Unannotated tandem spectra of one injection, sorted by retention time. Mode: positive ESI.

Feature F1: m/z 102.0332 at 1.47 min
79.016 [750]; 88.020 [1000]; 88.041 [875]

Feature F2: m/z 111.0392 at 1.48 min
79.022 [568]; 82.995 [462]; 87.004 [992]; 88.028 [523]; 90.006 [341]; 91.028 [212]; 96.010 [379]; 97.024 [462]; 99.014 [1000]; 100.982 [220]; 111.041 [553]

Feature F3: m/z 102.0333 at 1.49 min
79.020 [688]; 81.519 [432]; 84.736 [48]; 88.025 [888]; 90.526 [1000]; 92.229 [184]; 97.033 [496]; 99.532 [944]

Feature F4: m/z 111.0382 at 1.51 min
82.051 [153]; 87.019 [667]; 88.025 [1000]; 99.014 [819]; 108.018 [972]

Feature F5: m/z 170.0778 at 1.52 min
89.959 [575]; 128.019 [587]; 137.065 [650]; 143.962 [450]; 150.028 [788]; 151.040 [712]; 158.038 [300]; 159.019 [788]; 160.837 [350]; 160.950 [1000]

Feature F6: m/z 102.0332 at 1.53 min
79.018 [488]; 88.022 [1000]; 89.859 [268]; 97.028 [967]

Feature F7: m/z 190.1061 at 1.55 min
84.961 [437]; 105.964 [262]; 125.101 [452]; 130.091 [1000]; 131.085 [421]; 131.931 [460]; 137.960 [381]; 143.090 [373]; 143.990 [484]; 144.980 [524]; 145.087 [524]; 148.100 [516]; 166.983 [381]; 167.970 [444]; 190.107 [730]

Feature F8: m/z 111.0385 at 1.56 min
87.004 [425]; 88.022 [1000]; 91.948 [366]; 97.028 [484]; 98.007 [359]; 99.014 [438]; 108.968 [353]; 109.041 [444]

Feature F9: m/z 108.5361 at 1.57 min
77.996 [420]; 87.004 [1000]; 90.961 [598]; 98.015 [518]; 99.089 [277]

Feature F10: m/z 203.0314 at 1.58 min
101.055 [417]; 128.948 [391]; 129.054 [383]; 130.083 [478]; 138.058 [452]; 143.997 [1000]; 160.917 [443]; 161.001 [513]; 162.004 [452]; 163.003 [496]; 169.999 [235]; 178.119 [487]; 178.984 [339]; 179.938 [261]; 181.011 [409]; 183.109 [304]; 185.021 [504]; 185.121 [322]; 188.065 [548]; 203.033 [200]

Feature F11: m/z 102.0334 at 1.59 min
79.019 [458]; 84.959 [335]; 86.077 [246]; 88.024 [709]; 88.897 [101]; 89.028 [162]; 96.133 [262]; 97.027 [1000]; 98.027 [391]; 100.136 [168]

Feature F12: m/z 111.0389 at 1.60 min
79.020 [275]; 81.937 [194]; 87.004 [745]; 88.023 [223]; 96.006 [231]; 97.026 [287]; 99.011 [1000]; 100.031 [300]; 100.105 [53]; 108.016 [101]

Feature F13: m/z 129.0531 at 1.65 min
90.946 [747]; 100.081 [1000]; 129.056 [667]

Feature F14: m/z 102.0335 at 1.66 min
79.018 [348]; 87.994 [267]; 88.023 [1000]; 91.026 [149]; 97.027 [588]

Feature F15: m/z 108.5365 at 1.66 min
87.002 [953]; 87.088 [203]; 90.948 [438]; 96.006 [859]; 97.899 [172]; 99.014 [1000]

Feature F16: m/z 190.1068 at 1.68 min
105.962 [369]; 110.976 [574]; 111.964 [180]; 125.099 [369]; 125.990 [377]; 130.086 [795]; 131.083 [320]; 143.990 [426]; 144.117 [221]; 144.999 [353]; 147.079 [508]; 148.958 [394]; 149.945 [558]; 149.969 [336]; 154.964 [320]; 162.031 [402]; 166.026 [287]; 166.983 [623]; 167.953 [426]; 167.979 [1000]; 169.039 [631]; 190.106 [451]

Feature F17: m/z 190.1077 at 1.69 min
80.096 [371]; 125.987 [306]; 130.087 [589]; 131.081 [427]; 132.956 [306]; 134.058 [411]; 144.067 [371]; 144.105 [548]; 149.031 [500]; 149.952 [347]; 150.976 [436]; 160.968 [347]; 161.127 [363]; 162.006 [605]; 166.988 [613]; 167.009 [306]; 167.976 [460]; 190.105 [1000]

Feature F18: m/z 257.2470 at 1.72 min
103.074 [365]; 107.082 [438]; 111.083 [409]; 117.091 [328]; 121.100 [511]; 127.085 [445]; 139.109 [263]; 173.150 [394]; 179.107 [168]; 191.158 [146]; 199.953 [241]; 202.188 [540]; 209.118 [401]; 218.957 [248]; 223.100 [299]; 223.121 [139]; 228.011 [365]; 238.074 [540]; 239.093 [299]; 239.167 [307]; 257.245 [1000]

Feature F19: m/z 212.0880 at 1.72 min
82.024 [321]; 109.101 [380]; 125.987 [402]; 130.085 [1000]; 130.102 [293]; 130.849 [71]; 143.995 [196]; 153.062 [310]; 154.094 [245]; 155.120 [321]; 183.157 [288]; 189.045 [147]; 194.942 [130]; 196.123 [304]; 199.119 [397]; 212.089 [337]

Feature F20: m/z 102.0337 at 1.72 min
84.959 [626]; 88.022 [1000]; 97.028 [537]

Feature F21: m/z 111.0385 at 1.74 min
79.018 [386]; 87.005 [394]; 88.023 [547]; 91.032 [55]; 96.015 [335]; 97.028 [236]; 99.013 [1000]

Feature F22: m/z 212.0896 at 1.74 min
95.085 [383]; 97.994 [364]; 105.033 [420]; 111.948 [284]; 126.931 [37]; 130.086 [1000]; 149.060 [278]; 153.065 [284]; 187.975 [179]; 195.058 [228]; 195.111 [420]; 199.970 [352]; 212.091 [951]

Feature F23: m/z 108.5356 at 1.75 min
86.006 [557]; 87.006 [1000]; 90.946 [435]; 91.028 [466]; 96.067 [275]; 97.030 [573]; 98.011 [405]; 99.965 [496]; 105.016 [374]

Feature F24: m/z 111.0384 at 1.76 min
77.996 [342]; 79.018 [793]; 87.006 [679]; 88.022 [408]; 96.011 [777]; 97.027 [1000]; 99.013 [658]; 108.014 [315]

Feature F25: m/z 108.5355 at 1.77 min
87.003 [1000]; 87.046 [460]; 90.946 [436]; 92.061 [411]; 96.012 [597]; 99.934 [129]

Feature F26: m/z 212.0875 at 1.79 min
83.084 [797]; 87.100 [703]; 129.884 [243]; 130.083 [1000]; 131.097 [783]; 143.995 [689]; 162.009 [662]; 167.008 [906]; 169.945 [392]; 171.990 [176]; 172.959 [486]; 175.038 [838]; 180.122 [946]; 189.967 [892]; 192.951 [662]; 193.125 [797]; 194.900 [378]; 198.133 [730]

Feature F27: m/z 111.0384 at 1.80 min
80.020 [427]; 87.003 [457]; 88.024 [384]; 97.024 [449]; 99.012 [1000]; 99.033 [239]; 99.900 [196]; 100.007 [203]; 100.928 [51]; 108.016 [529]

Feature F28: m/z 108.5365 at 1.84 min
86.001 [857]; 86.016 [968]; 96.008 [1000]

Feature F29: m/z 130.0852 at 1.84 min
79.018 [304]; 83.086 [243]; 88.022 [344]; 89.965 [372]; 110.976 [351]; 113.963 [385]; 123.042 [351]; 130.088 [1000]

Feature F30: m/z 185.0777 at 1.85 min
118.964 [161]; 125.096 [158]; 125.990 [142]; 127.038 [147]; 138.096 [129]; 141.057 [182]; 142.959 [263]; 143.995 [161]; 144.965 [180]; 145.927 [137]; 145.965 [169]; 157.130 [150]; 158.133 [139]; 159.976 [129]; 160.971 [142]; 162.011 [153]; 167.115 [214]; 169.973 [212]; 170.069 [249]; 179.975 [156]; 180.029 [169]; 185.078 [1000]

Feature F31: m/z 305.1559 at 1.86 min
120.081 [179]; 137.892 [44]; 145.087 [114]; 181.952 [132]; 192.974 [86]; 205.096 [140]; 209.072 [148]; 247.058 [132]; 253.771 [44]; 256.174 [86]; 261.113 [101]; 263.018 [114]; 265.053 [109]; 285.284 [171]; 286.282 [143]; 288.111 [132]; 288.972 [94]; 305.157 [1000]

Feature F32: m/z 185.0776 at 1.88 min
79.055 [108]; 102.969 [89]; 125.059 [146]; 125.099 [155]; 125.965 [76]; 125.987 [246]; 127.092 [70]; 132.976 [85]; 139.114 [106]; 142.964 [87]; 143.955 [140]; 143.998 [140]; 145.104 [83]; 145.190 [62]; 150.096 [68]; 161.971 [132]; 162.006 [106]; 162.075 [115]; 175.038 [123]; 175.217 [66]; 180.018 [76]; 185.077 [1000]

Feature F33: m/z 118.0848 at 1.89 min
90.942 [200]; 99.945 [250]; 106.033 [425]; 107.018 [394]; 108.018 [394]; 109.041 [419]; 112.978 [369]; 118.085 [1000]

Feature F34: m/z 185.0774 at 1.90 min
97.098 [90]; 114.086 [63]; 122.100 [79]; 126.949 [55]; 127.094 [99]; 139.076 [90]; 140.070 [69]; 143.957 [73]; 143.992 [150]; 144.009 [99]; 153.050 [59]; 160.973 [72]; 161.962 [68]; 163.020 [103]; 163.968 [74]; 167.003 [84]; 169.083 [44]; 185.078 [1000]

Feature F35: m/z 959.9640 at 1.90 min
283.045 [243]; 348.073 [223]; 412.676 [399]; 464.390 [277]; 535.291 [74]; 650.527 [351]; 660.008 [209]; 716.800 [209]; 720.429 [351]; 724.929 [270]; 790.328 [344]; 792.274 [318]; 810.966 [480]; 878.010 [304]; 915.470 [284]; 926.044 [263]; 942.352 [41]; 945.620 [81]; 957.971 [453]; 959.966 [1000]

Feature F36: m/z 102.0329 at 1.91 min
75.056 [448]; 79.014 [177]; 84.957 [382]; 85.030 [427]; 86.058 [368]; 88.023 [1000]

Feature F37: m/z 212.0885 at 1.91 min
125.987 [381]; 130.085 [553]; 131.085 [213]; 133.084 [198]; 138.098 [228]; 148.978 [173]; 149.060 [264]; 157.062 [320]; 171.061 [203]; 171.090 [198]; 182.070 [391]; 190.033 [310]; 193.925 [239]; 212.086 [1000]

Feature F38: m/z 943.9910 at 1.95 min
176.119 [93]; 185.078 [129]; 216.075 [103]; 420.963 [78]; 440.990 [132]; 442.996 [99]; 447.930 [90]; 466.045 [99]; 504.986 [75]; 569.962 [73]; 632.083 [86]; 638.868 [82]; 691.037 [104]; 721.743 [82]; 722.379 [118]; 814.974 [78]; 824.067 [90]; 824.136 [75]; 845.005 [95]; 893.203 [80]; 921.990 [71]; 943.994 [1000]

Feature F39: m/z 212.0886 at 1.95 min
130.084 [274]; 136.085 [353]; 149.060 [199]; 176.935 [164]; 176.985 [234]; 177.133 [323]; 183.144 [154]; 185.102 [144]; 193.040 [289]; 194.221 [75]; 195.122 [313]; 196.121 [254]; 210.204 [189]; 212.087 [1000]

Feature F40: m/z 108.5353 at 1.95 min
77.006 [230]; 87.003 [841]; 89.506 [249]; 98.512 [1000]; 98.545 [191]; 98.733 [152]

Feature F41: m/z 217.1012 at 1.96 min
97.100 [340]; 101.074 [200]; 113.972 [284]; 127.076 [265]; 144.080 [307]; 144.100 [214]; 158.076 [181]; 158.151 [293]; 159.095 [321]; 163.114 [246]; 176.932 [121]; 176.972 [298]; 178.013 [340]; 181.156 [149]; 183.106 [279]; 190.016 [205]; 194.936 [279]; 194.998 [172]; 200.949 [205]; 209.024 [205]; 217.102 [1000]

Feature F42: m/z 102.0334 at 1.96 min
79.018 [478]; 84.963 [267]; 88.023 [1000]; 89.111 [112]; 97.027 [789]

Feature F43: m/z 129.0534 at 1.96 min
89.008 [634]; 97.028 [703]; 97.992 [257]; 98.982 [544]; 104.037 [604]; 111.977 [465]; 129.052 [1000]

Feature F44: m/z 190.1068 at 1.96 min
90.929 [423]; 105.962 [450]; 113.059 [306]; 118.966 [541]; 119.050 [541]; 130.089 [937]; 137.098 [532]; 138.973 [396]; 148.091 [487]; 149.887 [378]; 149.954 [559]; 160.054 [487]; 162.052 [270]; 163.058 [487]; 166.978 [387]; 167.024 [487]; 167.977 [522]; 168.944 [504]; 169.044 [487]; 172.958 [549]; 179.070 [685]; 190.110 [1000]

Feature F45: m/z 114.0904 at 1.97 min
113.040 [234]; 114.061 [234]; 114.091 [1000]; 114.108 [294]

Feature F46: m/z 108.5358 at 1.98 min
86.507 [161]; 87.001 [291]; 96.008 [203]; 97.516 [146]; 98.512 [1000]; 104.244 [23]; 106.572 [46]

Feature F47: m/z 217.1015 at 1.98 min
84.959 [679]; 97.994 [615]; 99.043 [459]; 101.062 [569]; 131.968 [321]; 132.002 [385]; 137.044 [385]; 143.014 [670]; 149.984 [367]; 151.062 [652]; 159.079 [495]; 165.087 [358]; 172.996 [532]; 176.935 [532]; 177.979 [459]; 183.066 [468]; 183.099 [1000]; 192.968 [706]; 194.942 [505]; 198.956 [569]; 200.122 [532]; 212.953 [505]

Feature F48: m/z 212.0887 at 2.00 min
97.065 [686]; 125.871 [259]; 125.987 [517]; 129.061 [180]; 130.085 [1000]; 153.062 [214]; 153.089 [697]; 165.205 [259]; 170.981 [517]; 171.147 [573]; 176.100 [337]; 191.001 [180]; 193.944 [641]; 195.114 [326]; 195.931 [101]

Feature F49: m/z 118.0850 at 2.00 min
87.003 [232]; 100.025 [159]; 108.014 [216]; 112.976 [140]; 113.967 [156]; 118.085 [1000]

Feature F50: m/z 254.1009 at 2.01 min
133.080 [372]; 136.075 [345]; 158.031 [478]; 161.064 [487]; 172.103 [620]; 173.100 [407]; 175.110 [319]; 182.078 [496]; 190.121 [381]; 194.116 [354]; 204.112 [53]; 208.094 [1000]; 212.006 [115]; 220.223 [460]; 231.930 [292]; 237.942 [363]; 239.145 [504]; 242.143 [372]

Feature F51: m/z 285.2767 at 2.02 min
81.069 [337]; 83.086 [278]; 133.087 [290]; 149.089 [266]; 176.132 [355]; 216.917 [379]; 227.091 [302]; 253.081 [219]; 257.075 [225]; 264.161 [296]; 267.041 [243]; 283.132 [260]; 283.173 [83]; 285.275 [1000]

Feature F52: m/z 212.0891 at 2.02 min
81.072 [479]; 105.033 [397]; 125.983 [438]; 130.086 [653]; 137.009 [355]; 145.967 [364]; 147.077 [430]; 151.980 [488]; 154.095 [388]; 170.965 [537]; 171.978 [207]; 174.991 [421]; 178.161 [281]; 183.152 [380]; 185.991 [339]; 187.011 [405]; 188.963 [512]; 196.118 [488]; 206.037 [339]; 212.087 [1000]

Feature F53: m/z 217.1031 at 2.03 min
81.070 [357]; 154.989 [329]; 159.059 [293]; 159.968 [293]; 164.134 [322]; 171.030 [350]; 174.936 [293]; 176.016 [343]; 183.097 [1000]; 194.942 [428]; 198.976 [336]; 201.104 [414]; 211.960 [143]; 217.101 [743]

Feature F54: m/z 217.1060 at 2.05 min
113.057 [488]; 130.944 [554]; 133.925 [430]; 141.055 [471]; 159.966 [372]; 173.077 [380]; 175.960 [421]; 177.006 [430]; 183.026 [421]; 183.102 [1000]; 184.114 [579]; 191.034 [99]; 194.942 [314]; 199.987 [372]; 212.954 [413]; 217.103 [604]

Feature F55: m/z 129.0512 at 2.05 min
98.011 [963]; 108.039 [926]; 111.964 [759]; 118.048 [1000]; 129.053 [870]

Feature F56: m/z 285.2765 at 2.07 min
142.031 [211]; 149.131 [265]; 156.077 [325]; 159.140 [289]; 168.138 [325]; 181.161 [217]; 187.096 [181]; 207.105 [319]; 209.121 [337]; 215.199 [247]; 221.080 [96]; 223.136 [289]; 223.204 [229]; 226.100 [277]; 229.220 [229]; 242.842 [277]; 243.233 [494]; 249.109 [223]; 285.275 [1000]

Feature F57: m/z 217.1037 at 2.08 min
97.990 [90]; 151.040 [346]; 154.987 [295]; 157.080 [212]; 158.056 [353]; 166.090 [308]; 172.134 [244]; 175.947 [301]; 177.006 [64]; 177.978 [353]; 184.063 [455]; 195.117 [90]; 195.937 [192]; 196.054 [321]; 196.079 [455]; 200.127 [135]; 217.100 [1000]

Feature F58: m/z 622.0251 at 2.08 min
185.073 [400]; 244.111 [241]; 267.935 [303]; 310.840 [303]; 313.083 [497]; 331.218 [290]; 351.963 [303]; 363.983 [276]; 391.755 [324]; 421.020 [469]; 421.216 [345]; 433.967 [414]; 436.351 [276]; 463.016 [414]; 501.031 [310]; 511.107 [331]; 519.210 [248]; 564.205 [303]; 573.703 [386]; 601.856 [393]; 606.136 [262]; 622.026 [1000]

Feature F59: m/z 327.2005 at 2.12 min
89.059 [690]; 110.069 [550]; 133.085 [1000]; 150.962 [450]; 168.974 [430]; 170.054 [850]; 177.114 [990]; 188.038 [390]; 198.013 [530]; 199.195 [500]; 205.130 [630]; 207.022 [620]; 222.139 [400]; 267.266 [580]; 280.165 [430]; 280.203 [560]; 283.169 [510]; 285.282 [790]; 290.099 [660]; 303.286 [440]; 304.285 [350]; 313.080 [560]

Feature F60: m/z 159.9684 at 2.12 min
84.957 [233]; 97.992 [269]; 100.968 [242]; 106.044 [338]; 115.074 [237]; 120.033 [288]; 120.048 [329]; 123.114 [251]; 125.059 [311]; 137.986 [201]; 139.048 [498]; 141.955 [479]; 143.067 [219]; 146.988 [27]; 148.975 [160]; 159.969 [1000]

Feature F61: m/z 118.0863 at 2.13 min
100.950 [35]; 118.088 [1000]

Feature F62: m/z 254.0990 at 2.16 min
97.994 [609]; 136.068 [855]; 168.038 [580]; 168.920 [725]; 172.097 [652]; 172.122 [971]; 174.101 [566]; 177.159 [797]; 193.999 [710]; 204.106 [304]; 211.049 [1000]; 212.151 [551]; 213.020 [928]; 213.920 [739]; 234.940 [957]; 235.135 [464]

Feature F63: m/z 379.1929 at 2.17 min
115.110 [228]; 153.052 [213]; 155.071 [228]; 198.071 [175]; 201.124 [255]; 218.989 [221]; 219.049 [213]; 229.000 [190]; 233.143 [171]; 240.034 [152]; 265.876 [236]; 268.114 [198]; 300.014 [167]; 319.123 [221]; 321.233 [179]; 336.929 [236]; 337.177 [152]; 339.239 [167]; 355.031 [152]; 377.085 [167]; 377.270 [160]; 379.193 [1000]

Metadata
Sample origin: Homo sapiens
Mass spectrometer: maXis
Treatment: personal products before study
Clinical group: healthy
Material: skin swab, Face
Method: C18 positive ESI, maXis Q-TOF
Time: week 0
Project: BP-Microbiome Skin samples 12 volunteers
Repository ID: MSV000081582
